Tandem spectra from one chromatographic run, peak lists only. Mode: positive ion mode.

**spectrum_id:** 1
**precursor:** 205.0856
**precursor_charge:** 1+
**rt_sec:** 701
205.0858 100
143.8745 7
170.1459 6
149.9000 6
143.9240 6
154.9624 6
119.1122 5
119.1162 5

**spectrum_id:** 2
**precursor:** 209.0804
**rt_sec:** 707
149.0230 100
191.0266 88
166.9900 51
100.0987 3
153.1527 2
163.0717 1
135.1364 1

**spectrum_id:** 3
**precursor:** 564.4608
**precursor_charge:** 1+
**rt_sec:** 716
270.3266 100
546.4745 41
321.2227 22
382.2866 2
547.3182 2
265.2318 2
288.3140 2

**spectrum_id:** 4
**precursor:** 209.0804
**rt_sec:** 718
149.0150 100
191.0138 89
166.9642 54
139.0800 11
182.1835 6
189.9425 2
168.1374 1
177.1644 1
126.1014 1

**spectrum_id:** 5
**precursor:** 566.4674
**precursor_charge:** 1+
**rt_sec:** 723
566.4690 100
271.2828 58
270.2796 54
322.2101 18
547.4568 16
321.2067 13
272.2862 5
548.4598 3
323.2130 2

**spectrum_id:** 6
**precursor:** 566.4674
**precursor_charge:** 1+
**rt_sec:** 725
271.2570 100
270.3130 91
547.4136 66
322.1872 23
321.1883 16
548.4026 14
272.2336 8
323.1737 3

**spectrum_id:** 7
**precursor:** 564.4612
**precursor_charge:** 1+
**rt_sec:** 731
270.2778 100
546.4924 52
321.1871 28
545.5221 6
382.2092 5
547.3811 5
265.1579 2
527.5151 1

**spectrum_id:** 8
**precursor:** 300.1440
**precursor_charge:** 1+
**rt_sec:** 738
283.3139 100
282.1864 82
240.1362 29
268.2751 12
266.7672 9
85.0793 9
265.2723 7
253.1843 7
170.2033 7
195.1391 6
218.2561 6
241.2313 6
231.0839 6
242.1460 5
235.2593 5
114.1058 5
280.3327 4
194.0530 4
255.9263 4
160.1753 4
124.1040 4
257.0516 4
138.0439 3
261.8678 2

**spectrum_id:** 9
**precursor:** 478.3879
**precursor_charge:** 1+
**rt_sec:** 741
478.3932 100
167.9934 97
126.0219 26
128.0174 23
460.2321 20
164.9206 18
128.9538 16
154.0422 8
315.3258 7
374.2399 7
410.1030 7
388.2357 7
210.0241 6
202.8616 6
158.9612 5

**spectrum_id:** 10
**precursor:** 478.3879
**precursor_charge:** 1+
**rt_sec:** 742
460.1190 100
461.2690 39
417.7225 17
392.8519 16
168.0380 10
420.4011 9
446.4556 9
442.9400 9
349.2016 8
467.7014 7
347.3322 7
419.7220 7
451.2888 7
125.9939 7
359.1168 6
433.3063 5
357.4395 5
360.3121 5
440.2501 5
393.9112 5
369.1048 4
382.3094 4
470.4470 4
279.3206 4
128.0729 4
241.2765 4
351.3876 4
435.6677 4

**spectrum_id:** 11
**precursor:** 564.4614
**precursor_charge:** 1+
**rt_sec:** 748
270.2854 100
564.4695 99
546.4721 46
321.2384 30
382.2686 5
265.2317 2
271.0320 2
547.4364 1

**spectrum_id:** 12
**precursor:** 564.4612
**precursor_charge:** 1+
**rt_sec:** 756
270.2853 100
546.4796 47
321.1951 28
382.2367 4
547.4116 3
265.1765 2

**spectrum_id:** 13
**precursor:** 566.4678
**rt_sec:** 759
271.2769 100
270.2483 89
547.4406 64
548.4884 30
322.1925 25
481.4409 23
474.2862 20
321.1927 19
272.3240 11
510.4470 6
509.4118 5
456.4064 5
383.3123 5
323.2543 4
549.4531 3
508.4443 3
530.2427 3
531.3275 3
382.3825 2
265.1613 2
336.3680 2
384.2533 2
361.0620 2
209.0930 2
289.3609 1
428.2778 1
507.5708 1
281.3085 1

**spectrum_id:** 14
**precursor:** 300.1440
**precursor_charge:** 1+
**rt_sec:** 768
283.2006 100
254.1798 79
282.2295 77
239.9503 41
290.7565 36
199.0906 30
281.3333 26
141.1793 23
225.2607 22
269.0295 17
262.1194 15
151.0832 12
217.1003 11
237.2007 10
259.0724 9
265.1187 9
215.9334 9
264.0882 8
226.2337 6
155.1668 6
200.9461 4

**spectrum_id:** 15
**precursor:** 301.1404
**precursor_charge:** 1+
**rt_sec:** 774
283.2308 100
245.1707 73
255.2781 41
282.3511 36
227.2651 35
284.2545 35
219.0357 29
171.0563 27
213.1476 27
189.1002 24
269.1761 23
169.1416 19
253.3068 19
273.3389 15
265.2413 15
168.1886 12
175.0344 11
181.0536 10
215.9005 10
243.0946 9
111.0921 8
177.1717 8
137.1374 6
171.9226 6
183.1704 6
228.2658 5
259.0339 5
274.9810 5

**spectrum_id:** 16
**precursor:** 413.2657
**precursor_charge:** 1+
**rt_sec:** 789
301.1397 100
413.2686 50
395.3991 12
394.4666 5
377.2173 4
171.0108 3
353.1987 3
255.3172 3
355.0757 3
189.0489 3
170.1742 2
254.2614 2
269.1787 2
396.3118 2
313.2174 1
311.1885 1
376.3417 1
293.3293 1
175.1168 1

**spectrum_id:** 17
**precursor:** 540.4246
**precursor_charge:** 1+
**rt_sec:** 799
270.2243 100
523.4774 24
522.5107 12
297.2499 10
327.1789 8
455.2679 6
480.3030 3
271.1593 3
494.4273 2
507.0059 2
482.4216 2
481.3821 2
181.2327 2
521.7278 2
251.0045 2
138.8953 1
397.3750 1
301.1517 1
197.0951 1

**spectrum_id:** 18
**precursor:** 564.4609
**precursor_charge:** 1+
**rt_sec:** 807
508.4266 100
270.2568 31
546.4955 10
547.4901 7
545.5068 5
507.4117 4
509.5192 3
265.1889 2
271.2390 2
479.2180 1

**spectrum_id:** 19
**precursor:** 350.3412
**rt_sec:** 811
171.0745 100
218.1426 97
144.0814 8
112.0917 5
143.0363 4
332.1516 4
182.1394 4
115.0788 4
333.3258 3
331.3208 3
135.1423 2
247.2052 2
314.1604 2
189.1058 2
210.0977 2
154.2003 2
224.2664 1
201.0152 1
217.0529 1
294.3611 1
248.2292 1
232.9313 1
219.0902 1
292.1222 1

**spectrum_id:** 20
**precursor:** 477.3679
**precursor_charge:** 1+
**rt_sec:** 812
167.9934 100
357.1469 89
164.9204 68
128.9532 35
309.2423 33
277.2144 29
380.0369 16
445.2105 15
291.9544 15
273.1256 14
310.7748 13
233.1540 12
237.8257 12
203.1150 12
252.7747 12
109.9971 12
424.8501 12
195.9838 11
179.7988 11
115.0106 11
435.0853 10

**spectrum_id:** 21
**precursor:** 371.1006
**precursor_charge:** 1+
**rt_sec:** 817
355.0699 100
266.9989 99
285.0095 87
281.0510 13
149.0447 7
299.0616 5
339.0388 5
268.9782 3
223.0636 2

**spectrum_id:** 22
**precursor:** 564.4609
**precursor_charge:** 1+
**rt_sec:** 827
270.2555 100
508.3781 23
546.3825 15
265.1917 8
221.1054 3
288.2992 2
321.2914 2

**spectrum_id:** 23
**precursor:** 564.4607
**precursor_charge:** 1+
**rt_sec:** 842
508.3726 100
270.2523 95
546.4032 22
507.4188 13
265.1346 7
536.4300 5
270.8987 4
237.1072 3
509.1860 3
288.2830 3
450.3229 2
221.1461 1

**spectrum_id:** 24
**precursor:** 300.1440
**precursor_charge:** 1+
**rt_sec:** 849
283.3114 100
282.1912 63
168.0236 15
106.0924 13
186.1917 13
264.2347 13
226.0687 11
199.0244 10
258.9651 9
223.0919 7
242.0436 7
265.0718 6
135.8794 6
218.2184 5
119.1555 5
258.0547 4
243.1510 4
210.9678 4
220.0340 4
128.1403 3
212.0882 3
159.9232 3
80.8946 3
196.0734 3
281.2787 3
88.0692 2

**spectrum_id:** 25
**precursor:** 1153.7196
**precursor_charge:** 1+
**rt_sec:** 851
1068.4514 100
1095.3619 82
1093.8682 79
1153.7145 68
1071.4926 51
1037.2190 46
1117.4686 39
1073.5110 38
972.4646 33
1126.8829 33
799.4211 28
845.4292 26
778.7292 26
1091.0397 26
636.6641 25
1133.4420 25
1072.3201 25
965.1764 24
909.2196 23
1049.6221 22
1121.9098 22
1066.3566 21
855.2689 21
1051.1924 21
1031.5939 20
1067.7450 20
888.0504 20
828.1777 19

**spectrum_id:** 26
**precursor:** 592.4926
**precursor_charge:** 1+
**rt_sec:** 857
298.3369 100
574.4720 36
321.1943 19
299.2236 5
575.4162 5
265.2223 2
316.3520 2
322.0946 1

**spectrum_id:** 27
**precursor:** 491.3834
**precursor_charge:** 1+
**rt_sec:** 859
226.2530 100
371.1622 66
472.4121 61
164.9205 47
128.9535 25
473.4184 24
175.1117 20
244.2620 20
291.1933 18
458.3922 13
224.0470 12
133.0856 12
474.2013 11
287.8157 11
378.0647 11
136.0730 11
109.9720 11
431.6719 11
242.7396 10
109.1128 10
238.8591 9
91.9230 9

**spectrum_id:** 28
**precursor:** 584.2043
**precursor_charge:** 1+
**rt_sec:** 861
535.1001 100
237.0500 23
239.0204 16
534.2126 15
238.0475 9
371.1774 5
373.1032 4
567.3800 3
313.1667 3
311.0811 3
566.3396 3
372.1982 2
533.2534 2
312.2472 2
565.5090 1
547.5125 1
526.2719 1
387.0907 1

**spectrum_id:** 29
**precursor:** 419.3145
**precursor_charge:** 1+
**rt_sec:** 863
275.0955 100
148.9988 51
127.0888 49
293.1200 26
85.1201 16
363.1556 13
71.0500 6
289.0961 5
260.9950 5
401.4406 4
167.0335 2
307.2772 2
279.1575 1
272.7880 1

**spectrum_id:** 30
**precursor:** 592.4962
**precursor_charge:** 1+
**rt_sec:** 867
298.2847 100
574.4630 42
321.1631 20
575.4310 5
299.2382 4
382.2551 2
265.0962 2

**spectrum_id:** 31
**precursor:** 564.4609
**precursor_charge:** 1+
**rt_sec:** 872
270.2706 100
508.4018 23
546.4823 20
547.3649 17
265.0749 12
545.6442 4
321.1382 4
221.1478 3
271.2918 2
527.6315 2
507.4384 2
288.3616 1
450.4726 1

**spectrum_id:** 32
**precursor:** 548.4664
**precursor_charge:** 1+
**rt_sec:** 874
270.2742 100
219.1967 20
492.4327 9
305.1471 9
530.3945 8
270.9146 2
394.4417 2
288.2941 1

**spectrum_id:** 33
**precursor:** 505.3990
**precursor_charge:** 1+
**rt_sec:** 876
496.8631 100
487.4632 25
486.8465 17
351.4108 14
497.5400 14
447.1656 13
469.5648 12
420.9324 11
444.9603 10
459.3422 9
356.8939 9
488.4539 8
420.1013 8
385.0786 7
463.4366 7
272.2254 6
385.8594 6
473.4074 6
476.4761 6
477.4778 5
298.1912 5
341.1303 5
254.0732 4
228.1846 4
405.8879 4
355.2022 4
234.1733 4
193.2119 3

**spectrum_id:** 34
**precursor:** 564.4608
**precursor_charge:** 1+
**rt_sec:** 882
270.2829 100
508.4161 77
564.4658 34
546.4430 28
507.4087 11
265.0931 10
237.1329 5
536.4459 4
221.1576 2
450.3226 2
547.4257 2
338.2690 1
321.2630 1
382.2744 1

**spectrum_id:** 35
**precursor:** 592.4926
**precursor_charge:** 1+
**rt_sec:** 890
298.3038 100
574.4647 40
321.1841 25
382.2356 4
575.4360 3
265.1334 2
299.2585 2
316.3065 1

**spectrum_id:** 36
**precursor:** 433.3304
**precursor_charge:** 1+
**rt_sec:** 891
275.0716 100
289.0637 98
141.0310 73
127.0728 57
85.0657 44
148.9774 38
293.1125 19
307.1999 18
99.0304 17
415.3294 4
416.2217 3
320.8949 3
289.7079 2
287.0493 2
273.8158 2
322.8933 2
167.0298 2
375.1967 1

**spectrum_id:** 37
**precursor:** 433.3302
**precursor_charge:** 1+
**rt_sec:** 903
289.0898 100
275.0876 93
141.0613 64
127.0766 59
148.9534 54
85.0857 44
293.1066 20
307.1715 18
99.0615 17
416.2395 9
415.3636 6
320.9081 4
322.8994 3
273.8781 3
83.1194 3
167.0620 2
397.2571 2
373.1031 1
375.0796 1
351.0653 1
319.1870 1

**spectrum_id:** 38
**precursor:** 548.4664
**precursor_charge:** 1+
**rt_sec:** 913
548.4672 100
270.2791 26
219.1744 10
305.2112 3
492.4053 1

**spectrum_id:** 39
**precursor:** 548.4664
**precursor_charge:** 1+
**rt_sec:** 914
270.2292 100
219.1333 27
305.1406 12
492.3786 9
270.9091 3
530.4266 3

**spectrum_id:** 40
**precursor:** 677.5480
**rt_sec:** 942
184.0733 100
185.0768 27
186.0775 11
124.9996 2

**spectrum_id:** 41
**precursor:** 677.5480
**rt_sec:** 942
184.0560 100
184.9843 21
658.5712 12
659.5854 4
186.0305 3

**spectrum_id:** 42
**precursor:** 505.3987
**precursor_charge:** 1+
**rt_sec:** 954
496.8257 100
487.4429 78
488.4207 38
378.4410 27
447.0217 24
479.1701 23
445.0900 21
269.2427 16
470.3258 13
249.2563 11
292.9193 11
429.3598 10
462.2857 9
499.1984 9
363.2958 8
313.2666 8
329.0172 7
449.3559 7
359.3911 7
317.3791 6
251.2343 6
431.1972 6
307.3151 6
281.0096 6
475.0085 5
131.1119 5
295.2903 5
466.7869 5

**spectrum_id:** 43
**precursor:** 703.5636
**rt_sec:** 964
184.0774 100
184.9820 20
684.5704 13
685.5966 4
186.0015 3

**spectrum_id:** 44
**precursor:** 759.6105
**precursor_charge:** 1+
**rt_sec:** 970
184.0732 100
576.4952 37
540.4753 9
523.2607 8
185.0770 8
146.9815 5
664.4623 5
487.3156 4
104.1068 4
741.4915 4
428.2433 4
541.4811 3
575.4077 3
521.2679 3
500.4790 3
700.4895 2
618.4742 2
242.0183 2
281.0526 2
464.1888 2
614.4043 2
446.2490 2
213.9567 1
497.0825 1
574.4097 1
215.9789 1
610.3652 1
263.3294 1

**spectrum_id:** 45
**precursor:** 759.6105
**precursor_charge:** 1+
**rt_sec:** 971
700.4518 100
576.4398 47
723.4836 36
701.4892 28
759.6013 25
741.6337 25
184.0394 25
724.5347 22
699.4602 16
575.4371 11
740.6734 11
618.4515 10
577.4517 10
523.2437 9
487.3459 9
742.5652 6
729.2760 5
725.6677 4
185.0601 4
664.5657 3
428.9965 3
502.9394 3
500.4335 3
281.1536 3
631.7891 3
504.0042 2
495.9835 2
574.3901 2

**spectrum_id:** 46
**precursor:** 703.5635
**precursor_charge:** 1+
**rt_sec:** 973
184.0243 100
185.0446 19
684.5435 14
685.5228 5
186.0173 3

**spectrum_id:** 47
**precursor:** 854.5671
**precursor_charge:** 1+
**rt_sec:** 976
184.0086 100
796.5811 20
794.5127 12
795.4896 7
568.3546 3
670.5652 3
837.6667 2
753.5096 2
793.6160 2
526.4151 2
221.9892 1
550.3014 1
544.3199 1
836.8601 1
580.4660 1
818.5799 1

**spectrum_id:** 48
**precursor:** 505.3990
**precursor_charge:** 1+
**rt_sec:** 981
487.4400 100
445.2388 92
496.8424 79
497.4619 38
488.5842 31
486.6836 22
447.3484 20
361.3113 13
135.0773 11
305.2842 11
394.3185 11
385.3197 10
422.1799 10
461.8130 9
405.4503 9
109.1217 9
416.4478 8
469.0905 8
165.1595 7
393.4439 7
283.2037 6
357.1446 6
341.2744 6
273.2625 6
373.3468 6
474.2522 5
429.2873 5
473.5175 5

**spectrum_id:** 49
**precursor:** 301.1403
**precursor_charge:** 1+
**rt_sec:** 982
283.2331 100
245.1471 56
282.1957 54
240.0517 33
241.1971 29
269.1611 22
182.0816 17
255.3068 12
168.0201 12
198.0870 12
171.1089 12
220.0779 11
258.9940 10
187.0660 10
227.1964 9
257.0036 8
273.1901 8
211.2543 8
242.1471 8
223.2759 7
125.0434 7
195.2007 7
266.3228 6
142.0248 5
233.7839 5
185.2294 5
169.0656 5
184.1079 5

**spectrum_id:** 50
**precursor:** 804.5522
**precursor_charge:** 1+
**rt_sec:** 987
184.0120 100
744.4580 13
745.4411 11
621.5011 3
620.4999 2
494.3743 2
550.2449 2
743.4943 1

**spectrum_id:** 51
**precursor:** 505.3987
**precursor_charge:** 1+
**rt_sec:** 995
496.8663 100
487.3827 57
445.3617 23
265.3208 15
447.2794 11
469.4584 9
430.0751 8
308.3144 8
205.1774 7
417.1872 7
449.2617 7
429.1778 6
375.4326 6
459.4224 6
441.4811 6
270.2728 5
221.0412 5
499.5034 5
472.2361 5
237.1558 5
341.2291 5
187.1250 4
434.8651 4
462.9593 4
393.3369 4
473.4131 4
319.1098 4
310.2840 4

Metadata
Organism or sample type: Homo sapiens
Study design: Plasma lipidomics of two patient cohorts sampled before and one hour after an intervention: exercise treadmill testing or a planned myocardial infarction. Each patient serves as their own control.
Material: plasma
Extract: modified Folch chloroform/methanol
Method: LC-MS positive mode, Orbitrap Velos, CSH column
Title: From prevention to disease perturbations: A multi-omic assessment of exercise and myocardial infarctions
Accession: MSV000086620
